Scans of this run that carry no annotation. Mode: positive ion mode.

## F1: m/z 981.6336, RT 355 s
strong (>30%): 981.6310
medium (5-30%): 977.6780
weak (<5%): 133.0850 177.1062 221.1339 238.1147 287.1431 307.2635 308.2560 371.2433 479.1339 624.3096 644.0087 655.3629 679.3656 683.3806 769.4171 773.3807 867.5225 977.5571 978.6414 979.6916

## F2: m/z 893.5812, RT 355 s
strong (>30%): 893.5826
weak (<5%): 133.0853 307.2679 308.2643 325.3197 326.3286 491.3001 595.3272 779.4755 780.4975 889.5259 889.6293 890.5314 890.6278 891.4752 891.5858 891.6331

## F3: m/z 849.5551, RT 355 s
strong (>30%): 849.5558
weak (<5%): 184.0697 307.2619 308.2698 325.3186 326.3247 372.1163 463.2689 552.3147 729.8091 735.4578 736.4459 810.5624 845.4654 845.5211 845.5974 846.6021 847.5150 847.5756 847.6144

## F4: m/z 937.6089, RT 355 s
strong (>30%): 937.6076
weak (<5%): 119.0844 173.0949 178.1660 307.0847 307.2690 308.2660 325.3218 384.1268 461.2395 599.4660 640.3595 692.5538 769.3157 771.9435 823.5166 933.5522 933.6685 934.5692 934.6468 935.5293 935.9010

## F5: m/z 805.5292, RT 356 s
strong (>30%): 805.5289
weak (<5%): 133.0857 184.0731 303.1681 307.2642 308.2671 325.3263 380.1623 415.1902 433.1942 507.2850 632.3254 691.4235 692.4324 766.5400 767.5348 801.5016 801.5759 802.4648 802.5703 802.6215 803.4567

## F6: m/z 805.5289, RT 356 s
strong (>30%): 805.5281
weak (<5%): 133.0841 184.0697 307.2704 308.2658 325.3240 326.3279 433.1950 451.2095 507.2788 508.2616 639.4247 691.4296 692.4257 801.4097 801.4968 801.5771 802.5860 802.9834 803.4589 803.5093 803.9631

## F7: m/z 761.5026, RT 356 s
strong (>30%): 761.5017
weak (<5%): 144.0675 206.9707 307.2694 325.3234 383.2130 397.1746 401.2102 433.1976 463.2548 578.3601 647.3962 648.3896 716.6245 726.0165 739.9507 755.4014 757.5402 758.4854 758.5590 759.4385 759.5140

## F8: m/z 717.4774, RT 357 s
strong (>30%): 717.4749
weak (<5%): 111.1157 133.0822 158.0945 177.1078 184.0714 191.1005 222.1605 276.1911 283.2939 325.3241 326.3183 419.2294 549.2911 601.7840 603.3776 691.3891 692.3878 714.4481 714.5139 715.4047 715.9285

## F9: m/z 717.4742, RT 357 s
strong (>30%): 717.4753
medium (5-30%): 550.2963 715.4256
weak (<5%): 111.1143 133.0849 188.1407 221.1431 243.1526 281.2989 289.1761 316.2176 325.3141 419.2386 528.3001 534.6366 550.7977 602.0408 674.3913 698.3884 710.4588 714.9780 715.9229

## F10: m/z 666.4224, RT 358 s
strong (>30%): 666.4168
medium (5-30%): 133.0861 177.1133 199.1240 663.9368 664.4446
weak (<5%): 85.0999 89.0599 117.0922 155.0998 175.0945 184.0763 221.1431 243.1488 265.1638 269.2547 307.2673 316.2191 320.1819 655.4330 655.9247 663.4135

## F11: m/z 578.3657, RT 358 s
strong (>30%): 578.3644
medium (5-30%): 89.0592 133.0811 177.1102 575.3424 575.8810 576.3751
weak (<5%): 83.0870 85.1015 117.0959 131.0706 137.0942 175.0974 196.0857 199.1235 242.1626 243.1523 265.1615 398.8436 483.2728 494.2926 554.2663

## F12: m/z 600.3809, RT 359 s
strong (>30%): 600.3781
medium (5-30%): 89.0590 133.0847 177.1106 597.3655 597.8958 598.4060
weak (<5%): 85.1015 99.1190 102.0673 134.0878 155.1003 166.0937 190.1215 199.1233 221.1353 243.1498 265.1635 276.1541 589.3819 589.8809 590.3828
